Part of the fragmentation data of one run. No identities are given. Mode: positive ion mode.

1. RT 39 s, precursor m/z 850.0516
strong (>30%): 808.0024
medium (5-30%): 175.9917 245.9379 246.9214 264.9330 299.9277 563.9599 675.9826 809.0164 850.0441

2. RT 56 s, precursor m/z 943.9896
strong (>30%): 943.9928
medium (5-30%): 457.9559 494.4860 560.3619 565.1646 605.6376 700.7968 740.5089 776.6277 797.5596

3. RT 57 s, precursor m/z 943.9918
strong (>30%): 943.9876
medium (5-30%): 268.8955 351.9340 466.9543 486.2049 527.2631 634.7934 637.6786 639.7443 767.7360

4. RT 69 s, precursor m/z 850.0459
strong (>30%): 807.9955
medium (5-30%): 245.9333 266.9265 411.9431 451.9469 543.9584 563.9608 675.9810 809.0044 850.0509

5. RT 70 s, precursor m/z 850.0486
strong (>30%): 808.0024
medium (5-30%): 95.0104 246.9221 299.9309 431.9480 451.9571 543.9650 563.9726 675.9811 808.9919

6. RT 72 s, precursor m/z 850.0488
strong (>30%): 807.9989 809.0010
medium (5-30%): 175.9877 182.9703 299.9337 359.9502 431.9525 563.9684 675.9825 850.0417

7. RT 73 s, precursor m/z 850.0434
strong (>30%): 808.0012
medium (5-30%): 232.9179 243.9460 245.9369 247.9275 319.9350 451.9496 543.9677 675.9857 809.0073

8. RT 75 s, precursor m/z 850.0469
strong (>30%): 807.9962
medium (5-30%): 175.9908 182.9670 245.9377 246.9227 299.9191 451.9536 523.9481 675.9962 809.0056

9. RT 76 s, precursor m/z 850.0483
strong (>30%): 245.9392 808.0042 809.0110
medium (5-30%): 175.9844 183.9459 185.9474 263.9455 320.9155 675.9680 850.0441

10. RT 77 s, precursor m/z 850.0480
strong (>30%): 808.0012
medium (5-30%): 155.9845 245.9388 299.9284 388.0192 451.9509 469.2886 675.9727 809.0081 850.0420

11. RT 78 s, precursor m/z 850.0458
strong (>30%): 808.0036
medium (5-30%): 92.0322 234.9635 245.9382 246.9289 250.9141 319.9302 675.9958 808.9940 850.0428

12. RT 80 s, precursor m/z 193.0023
strong (>30%): 84.9599
medium (5-30%): 74.9528 90.9502 102.9678 107.0491 123.9632 128.9397 135.0417 154.9621 174.9889

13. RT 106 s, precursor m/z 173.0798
strong (>30%): 84.9607
medium (5-30%): 78.9954 90.9027 95.0874 102.9667 120.9817 141.0158 146.9936 157.0019 158.0878

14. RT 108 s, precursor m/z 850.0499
strong (>30%): 808.0026
medium (5-30%): 175.9885 185.9512 243.9388 245.9379 317.9331 319.9311 391.9220 451.9530 675.9796

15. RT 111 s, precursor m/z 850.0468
strong (>30%): 808.0007
medium (5-30%): 257.9495 268.9213 299.9247 319.9431 334.9631 523.9476 563.9791 809.0062 850.0507

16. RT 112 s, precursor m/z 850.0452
strong (>30%): 808.0074
medium (5-30%): 245.9375 263.9417 454.9856 675.9797 676.0257 676.9860 694.0017 809.0037 850.0389

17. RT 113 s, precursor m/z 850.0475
strong (>30%): 807.9998
medium (5-30%): 245.9429 264.9362 299.9208 431.9533 563.9332 563.9626 583.9607 808.9945 850.0356

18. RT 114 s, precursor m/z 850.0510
strong (>30%): 808.0060
medium (5-30%): 171.9967 245.9395 246.9157 254.9769 299.9329 317.9341 563.9666 675.9778 809.0071

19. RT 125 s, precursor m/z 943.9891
strong (>30%): 944.0008
medium (5-30%): 355.3820 432.9542 436.3999 437.9368 469.1023 485.0259 605.2444 706.9651 720.8851

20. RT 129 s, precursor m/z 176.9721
strong (>30%): 91.0554
medium (5-30%): 90.9463 97.0064 100.9466 108.9565 130.9795 134.0085 135.9463 153.9566 167.0256

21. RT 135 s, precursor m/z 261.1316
strong (>30%): 261.1346
medium (5-30%): 77.0469 112.0157 123.0791 127.9931 161.0582 179.0007 209.0497 244.0923 249.0815

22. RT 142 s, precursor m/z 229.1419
strong (>30%): 229.1408
medium (5-30%): 77.0063 80.0627 86.9540 93.0436 116.9798 118.9430 129.0900 168.0917 215.0283

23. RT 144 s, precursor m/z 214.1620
strong (>30%): 79.0213 111.0387 129.0451
medium (5-30%): 83.0860 91.0544 94.0340 113.0165 127.0290 146.0434 155.1238

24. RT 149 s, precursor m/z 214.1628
strong (>30%): 79.0213
medium (5-30%): 75.0282 77.0408 80.0221 93.0375 95.0130 135.0804 191.1426 198.9785 209.1604

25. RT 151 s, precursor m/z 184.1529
strong (>30%): 117.9797 156.1395 184.1542
medium (5-30%): 90.9487 102.0908 103.9443 115.9624 116.9702 130.0780 162.0270

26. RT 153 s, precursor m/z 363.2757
strong (>30%): 155.0186 171.0142
medium (5-30%): 93.0368 121.0123 137.0085 153.0031 156.9977 172.0145 189.0245 251.1492

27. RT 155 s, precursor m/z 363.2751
strong (>30%): 155.0200 171.0142
medium (5-30%): 118.9981 137.0089 139.0268 153.0031 156.9998 172.0134 173.0118 251.1514

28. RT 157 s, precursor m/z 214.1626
strong (>30%): 79.0210
medium (5-30%): 75.0259 77.0057 80.0191 95.0142 97.0311 113.0294 117.0720 173.1328 191.1451

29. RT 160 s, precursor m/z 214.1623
strong (>30%): 79.0209
medium (5-30%): 77.0059 77.0416 80.0206 93.0355 95.0160 97.0322 103.0571 155.1270 173.1359

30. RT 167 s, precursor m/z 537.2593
strong (>30%): 119.0859 123.0547
medium (5-30%): 80.0487 84.0872 107.0885 124.0574 124.0887 135.0816 180.1072 415.2230

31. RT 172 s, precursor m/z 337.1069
strong (>30%): 337.1053
medium (5-30%): 123.0807 137.0984 177.1401 240.8813 253.0943 280.0489 314.0784 319.1037 335.2230

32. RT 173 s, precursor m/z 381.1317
strong (>30%): 381.1328
medium (5-30%): 81.0701 83.0226 100.1145 109.0993 113.9779 159.1162 184.0744 203.0208 227.1413

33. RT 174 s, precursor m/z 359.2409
strong (>30%): 359.2365
medium (5-30%): 92.9467 109.8872 120.9616 134.9795 171.0121 186.1875 186.9854 217.1592 249.0667

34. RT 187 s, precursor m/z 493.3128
strong (>30%): 493.3162
medium (5-30%): 81.0716 98.9888 112.0509 119.0857 153.0834 167.9952 175.0523 232.9875 482.0334

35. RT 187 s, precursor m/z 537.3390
strong (>30%): 537.3404
medium (5-30%): 84.0453 86.1036 123.0440 133.1018 184.0768 199.0956 274.1527 339.2898 367.0417

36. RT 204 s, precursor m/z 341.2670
strong (>30%): 341.2660
medium (5-30%): 95.0876 116.9840 152.9811 184.9243 196.1272 197.9230 216.9811 256.9481 339.2449

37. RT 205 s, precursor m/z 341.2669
strong (>30%): 341.2659
medium (5-30%): 77.0410 85.0753 103.0420 127.9949 157.9953 186.2338 200.1319 217.9525 225.8905

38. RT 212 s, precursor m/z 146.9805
strong (>30%): 123.9647
medium (5-30%): 78.9947 82.9366 96.9433 99.0005 100.9484 114.9744 122.9652 133.9603 142.0279

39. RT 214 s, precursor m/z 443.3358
strong (>30%): 443.3354
medium (5-30%): 105.0734 118.9777 145.9869 157.0180 170.0215 172.9674 184.0747 208.1346 309.0917

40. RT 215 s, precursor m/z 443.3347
strong (>30%): 443.3333
medium (5-30%): 86.0975 115.0586 130.9807 132.9621 161.9962 184.0722 208.9374 225.0409 364.0527

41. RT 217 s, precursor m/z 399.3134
strong (>30%): 399.3079
medium (5-30%): 81.0682 97.0975 112.0816 116.9851 133.1001 156.9604 230.1067 238.9277 397.1790

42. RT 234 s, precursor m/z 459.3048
strong (>30%): 459.3047
medium (5-30%): 86.0931 125.0001 144.9880 151.0718 158.9975 184.0744 252.9549 385.0895 457.3479

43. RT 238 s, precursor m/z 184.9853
strong (>30%): 116.9720 117.9849 118.9765
medium (5-30%): 75.9464 76.9548 127.9620 143.0301 143.9771 150.9691 181.9641

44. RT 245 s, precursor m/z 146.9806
strong (>30%): 123.9642
medium (5-30%): 99.0042 119.9747 122.9702 142.0229 146.9793

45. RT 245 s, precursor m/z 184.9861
strong (>30%): 116.9706
medium (5-30%): 117.9757 118.9678 128.0682 136.9769 140.0481 148.9668 150.9799 155.9583 161.9704

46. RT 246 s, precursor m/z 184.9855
strong (>30%): 116.9719
medium (5-30%): 97.9663 117.9776 118.9664 126.0932 132.9578 134.9811 135.9436 148.9616
weak (<5%): 133.9536

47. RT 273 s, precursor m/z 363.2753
strong (>30%): 137.0096 155.0189 171.0137
medium (5-30%): 121.0145 154.9978 173.9291 190.9369 255.2352 361.1505 361.2285

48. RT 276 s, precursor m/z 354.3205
strong (>30%): 79.0206
medium (5-30%): 77.0464 83.0628 92.9493 106.0734 230.1362 249.2588 267.1650 308.8731 313.0986

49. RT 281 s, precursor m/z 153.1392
strong (>30%): 153.1391
medium (5-30%): 79.0517 119.9510 134.0715 137.0790 137.1045
weak (<5%): 108.0562

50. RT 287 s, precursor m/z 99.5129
strong (>30%): 95.0087 97.0095 98.0069
medium (5-30%): 88.0071

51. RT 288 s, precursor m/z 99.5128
strong (>30%): 97.0091
medium (5-30%): 92.9500 93.9478 94.5060

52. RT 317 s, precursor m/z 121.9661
strong (>30%): 80.0488 80.9398 121.9682
medium (5-30%): 83.0613 93.9613 96.0434 98.9516 105.0433 105.0685

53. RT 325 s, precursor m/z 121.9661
strong (>30%): 80.0493 96.0456 121.9669
medium (5-30%): 79.0545 80.9365 91.9621 98.0026 98.9504 107.0122 118.9722

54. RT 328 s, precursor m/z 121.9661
strong (>30%): 80.0495 121.9657
medium (5-30%): 78.0361 78.9311 96.0432 98.9531 108.9470 117.9613 119.9539

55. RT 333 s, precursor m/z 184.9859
strong (>30%): 116.9728
medium (5-30%): 93.9551 102.9552 114.9505 115.9641 116.9290 117.9807 118.9791 137.9873 140.1109

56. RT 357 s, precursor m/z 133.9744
strong (>30%): 79.0554 92.9493 123.9630
medium (5-30%): 77.0401 83.9195 94.0671 95.0499 105.0484 106.0628 118.0616

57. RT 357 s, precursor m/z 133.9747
strong (>30%): 74.9377 79.0536 92.9472 123.9651
medium (5-30%): 87.1011 106.0578 108.0110 110.9620 116.9743 121.9646

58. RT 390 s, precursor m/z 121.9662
strong (>30%): 121.9659
medium (5-30%): 80.0509 80.9393 96.0426 98.9499 105.0712
weak (<5%): 82.0669 83.0576 106.0294

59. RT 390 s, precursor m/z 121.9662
strong (>30%): 80.0488 121.9654
medium (5-30%): 80.9404 98.9493 107.0098 108.9457 116.9714
weak (<5%): 89.9509 105.0691 118.9398

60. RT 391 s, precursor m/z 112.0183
strong (>30%): 88.0034 89.0021 97.0109 98.0070 106.0149 107.0133
medium (5-30%): 84.0547 102.9551
weak (<5%): 97.1264 102.9995

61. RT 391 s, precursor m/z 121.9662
strong (>30%): 121.9657
medium (5-30%): 78.0336 80.0493 80.9363 96.0428 98.9509 118.9673
weak (<5%): 107.0581

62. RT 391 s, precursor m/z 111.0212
strong (>30%): 97.0092 106.0152
medium (5-30%): 97.0608 99.0048 102.9580 107.0131
weak (<5%): 75.9452 97.0997

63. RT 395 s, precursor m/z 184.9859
strong (>30%): 116.9713
medium (5-30%): 84.0461 102.9559 108.9605 112.9509 115.9639 127.9740 133.9795 139.9849 145.9866

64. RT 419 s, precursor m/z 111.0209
strong (>30%): 97.0107 106.0148
medium (5-30%): 78.9986 83.0607 88.0030 98.0062 99.9508 109.0210

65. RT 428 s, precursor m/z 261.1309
strong (>30%): 261.1314
medium (5-30%): 105.0705 115.9683 133.0788 151.0999 184.0641 221.0920 228.9005 243.1768 259.1147

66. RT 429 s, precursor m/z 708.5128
strong (>30%): 251.0467 327.0786 383.1412 439.2045 495.2664 551.3295 607.3925 663.4547
medium (5-30%): 440.2077 496.2706

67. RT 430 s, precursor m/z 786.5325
strong (>30%): 124.0867
medium (5-30%): 123.0557 123.0929 125.0827 439.2037 495.2669 551.3305 607.3952 663.4557
weak (<5%): 327.0786

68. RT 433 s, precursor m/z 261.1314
strong (>30%): 261.1296
medium (5-30%): 95.0869 118.9700 133.9771 147.1022 150.0995 155.9204 160.0961 161.0967 228.8927

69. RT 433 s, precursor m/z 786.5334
strong (>30%): 124.0872
medium (5-30%): 83.0616 123.0532 123.0908 125.0812 251.0442 439.2070 495.2712 496.2697 663.4567

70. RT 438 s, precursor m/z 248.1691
strong (>30%): 124.0867
medium (5-30%): 83.0596 107.0622 119.0594 120.0766 147.0570 148.0900 149.0899 165.1151 205.1179

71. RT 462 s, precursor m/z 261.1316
strong (>30%): 261.1310
medium (5-30%): 102.9448 113.0266 121.0815 136.0869 160.0901 242.1588 243.1489
weak (<5%): 133.0705 246.9027

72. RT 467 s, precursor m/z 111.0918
strong (>30%): 97.0095 106.0145
medium (5-30%): 88.0041 98.0076 107.0128 111.0925

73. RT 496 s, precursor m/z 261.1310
strong (>30%): 261.1280
medium (5-30%): 92.9536 106.0614 133.1037 137.1095 150.0689 161.0947 175.0811 177.1028 214.1085

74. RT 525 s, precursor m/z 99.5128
strong (>30%): 97.0112
medium (5-30%): 85.9995 89.0056 92.9495
weak (<5%): 88.0564

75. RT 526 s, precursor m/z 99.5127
strong (>30%): 92.9475 97.0108
medium (5-30%): 74.9370 89.9523 90.9462

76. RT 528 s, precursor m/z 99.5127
strong (>30%): 74.9400 88.0046 92.9456 96.0092 97.0111
medium (5-30%): 74.9963 75.9441 86.0008 90.9504 94.9448

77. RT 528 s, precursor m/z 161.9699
strong (>30%): 116.9701
medium (5-30%): 74.9407 87.9658 94.9647 96.9421 102.9464 115.9618 117.9814 120.9628 130.9436

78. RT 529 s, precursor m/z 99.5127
strong (>30%): 90.9489 96.0103 97.0095
medium (5-30%): 74.9312 75.9347 87.0074 89.9496 92.9476
weak (<5%): 93.9551

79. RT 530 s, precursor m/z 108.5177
strong (>30%): 87.0053 96.0098 106.0169
medium (5-30%): 84.0052 86.0093 86.9279 88.0049 93.0054 105.0134 106.9634

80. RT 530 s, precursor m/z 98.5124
strong (>30%): 87.0043 96.0103
medium (5-30%): 84.0028 86.0066 88.9480 93.0072 95.0123

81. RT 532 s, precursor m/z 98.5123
strong (>30%): 87.0045 96.0098
medium (5-30%): 84.0023 89.9512 90.9483 93.0087 97.0103
weak (<5%): 77.9980 86.0083 96.9648

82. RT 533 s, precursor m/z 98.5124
strong (>30%): 87.0047 90.9469 96.0103
medium (5-30%): 74.9969 81.0456 84.0037 88.9517 89.9370 97.0108
weak (<5%): 88.0053

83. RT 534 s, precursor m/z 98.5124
strong (>30%): 87.0044 90.9474 96.0092
medium (5-30%): 74.9534 86.0071 94.0040 97.0086
weak (<5%): 85.0027 88.9523 93.0058

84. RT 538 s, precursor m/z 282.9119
strong (>30%): 90.9479 208.8833 226.8913 259.8907
medium (5-30%): 95.0862 190.8722 224.8948 231.8999 236.8757 241.8863

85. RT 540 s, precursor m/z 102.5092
strong (>30%): 88.0238
medium (5-30%): 91.9454 97.0279 99.0029

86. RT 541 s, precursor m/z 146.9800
strong (>30%): 123.9637
medium (5-30%): 74.9518 77.9422 78.9962 88.9541 95.9538 100.9474 108.9614 133.9608 142.9845

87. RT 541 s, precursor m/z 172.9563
strong (>30%): 90.9041 108.9125 125.9595 149.9393
medium (5-30%): 116.9757 118.9458 126.9252 132.9602 148.9820 155.9747

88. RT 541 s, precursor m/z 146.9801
strong (>30%): 123.9646
medium (5-30%): 90.9031 90.9463 116.9650 117.9380 120.9695 124.0139 128.0254 131.9711 133.9712

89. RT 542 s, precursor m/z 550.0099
strong (>30%): 90.9475 115.9617 133.9703 151.9818 185.9484 247.9304
medium (5-30%): 117.9604 184.9596 212.9144 526.9894

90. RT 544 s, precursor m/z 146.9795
strong (>30%): 123.9636
medium (5-30%): 82.9377 84.9592 89.9403 90.9499 91.9559 100.9487 110.9715 118.9684 128.9535

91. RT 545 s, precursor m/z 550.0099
strong (>30%): 74.9341 115.9603 133.9707 185.9489 246.9217 247.9262 321.9338 526.9984 536.9980
medium (5-30%): 250.9057

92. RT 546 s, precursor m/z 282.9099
strong (>30%): 84.9575 208.8830 226.8947 249.9091
medium (5-30%): 81.0679 90.9487 120.9826 159.9458 190.8735 209.8860

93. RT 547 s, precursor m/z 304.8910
strong (>30%): 84.9575 108.9570 111.8711 198.8972 213.8901 215.9061 226.8916 253.8783
medium (5-30%): 180.8900 223.8661

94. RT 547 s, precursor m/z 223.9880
strong (>30%): 113.9624 131.9735 132.9588
medium (5-30%): 93.0695 97.9672 116.9685 118.9389 136.9497 136.9792 137.0797

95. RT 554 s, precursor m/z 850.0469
strong (>30%): 807.9980
medium (5-30%): 92.0320 245.9376 246.9210 248.9200 359.9439 655.9601 675.9791 809.0021 850.0403

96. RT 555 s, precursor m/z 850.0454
strong (>30%): 808.0049
medium (5-30%): 92.0298 175.9902 243.9392 245.9386 246.9206 299.9290 317.9368 675.9819 809.0123

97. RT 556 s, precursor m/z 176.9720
strong (>30%): 89.9408 90.9476 91.0529 107.9495 108.9582 125.9605
medium (5-30%): 113.9631 119.0500 128.9467 153.9553

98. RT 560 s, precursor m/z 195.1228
strong (>30%): 107.0477 135.0423
medium (5-30%): 91.9642 132.9524 135.0055 136.0463 142.0255 147.9558 149.1051 188.9455

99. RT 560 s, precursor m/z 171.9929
strong (>30%): 89.9397 97.0067 107.9511 122.0220 125.9613 148.9771
medium (5-30%): 90.9022 131.9744 132.9703 150.0139

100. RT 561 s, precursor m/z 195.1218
strong (>30%): 107.0473 135.0464
medium (5-30%): 82.9369 106.9630 111.9784 120.9560 123.9628 125.9626 153.9585 184.9585

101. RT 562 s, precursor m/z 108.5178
strong (>30%): 87.0054 96.0094
medium (5-30%): 84.0031 86.0035 90.9460 92.9436 95.0108 99.9481 101.9550 105.0150

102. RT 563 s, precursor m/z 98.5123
strong (>30%): 90.9482 96.0105
medium (5-30%): 87.0008 96.1232
weak (<5%): 96.0555

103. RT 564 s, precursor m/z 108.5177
strong (>30%): 87.0055 95.0112 96.0099
medium (5-30%): 86.0071 88.9505 94.1139 94.9520 104.0163 105.0157 106.0137

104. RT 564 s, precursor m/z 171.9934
strong (>30%): 90.9470 107.9524 125.9608 130.9672 148.9794
medium (5-30%): 78.9986 89.9398 97.0069 108.9560 150.0161

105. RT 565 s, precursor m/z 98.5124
strong (>30%): 87.0054 90.9471 96.0087
medium (5-30%): 79.0004 88.9557 89.9630 93.0099 95.0094 95.0314 97.0083

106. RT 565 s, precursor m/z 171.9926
strong (>30%): 125.9617 148.9760
medium (5-30%): 89.9406 90.9049 90.9463 107.9485 112.9563 122.0194 130.9664 150.0138

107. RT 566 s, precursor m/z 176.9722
strong (>30%): 90.9472 125.9612 128.9511 146.9609
medium (5-30%): 84.9604 108.9574 113.9633 131.0005 148.9241 148.9739

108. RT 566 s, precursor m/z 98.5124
strong (>30%): 87.0051 90.9476 96.0098
medium (5-30%): 77.9990 84.0470 93.9325 95.0130 97.0056

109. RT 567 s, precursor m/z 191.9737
strong (>30%): 116.9661 123.9647 168.9453
medium (5-30%): 81.0711 97.9522 120.0563 122.9745 154.9668 164.9806 168.9830

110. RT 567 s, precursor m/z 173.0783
strong (>30%): 84.9604 90.9038 107.9518 122.0197 125.9626 148.9773
medium (5-30%): 108.9566 127.0004 141.0705 145.0075

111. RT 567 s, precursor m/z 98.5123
strong (>30%): 87.0029 90.9462 96.0095
medium (5-30%): 89.9532 92.9495 97.0070
weak (<5%): 86.0020

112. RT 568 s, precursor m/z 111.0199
strong (>30%): 87.0052 96.0100
medium (5-30%): 88.0046 88.9517 90.9486 97.0105 99.9490 105.0158 106.0177 108.9582

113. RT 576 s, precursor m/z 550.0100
strong (>30%): 90.9475 115.9620 133.9699 247.9369 526.9973
medium (5-30%): 95.0114 151.9801 210.7635 250.9081 289.8590

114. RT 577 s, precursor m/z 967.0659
strong (>30%): 922.0139
medium (5-30%): 203.9496 247.9281 362.9204 474.7991 486.8648 677.9816 789.9804 872.2065 923.0077

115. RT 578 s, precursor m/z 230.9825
strong (>30%): 90.9466 113.9633 135.9430 161.9618 179.9704
medium (5-30%): 74.9532 107.9478 114.9672 128.9517 207.9694

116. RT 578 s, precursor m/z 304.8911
strong (>30%): 163.8866 179.8809 180.8905 198.8942 208.8827 213.8814 215.9013 226.8911 244.9020
medium (5-30%): 280.8704

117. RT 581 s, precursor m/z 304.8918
strong (>30%): 90.9490 178.8734 195.8808 197.8900 198.8999 214.8957 215.9016 226.8936 231.8981 253.8835

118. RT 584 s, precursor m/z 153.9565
strong (>30%): 90.9495 108.9566
medium (5-30%): 88.9509 103.9543 107.0030 112.9672 113.9629 117.9372 131.9751 146.9962

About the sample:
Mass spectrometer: maXis
Run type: blank
Dataset: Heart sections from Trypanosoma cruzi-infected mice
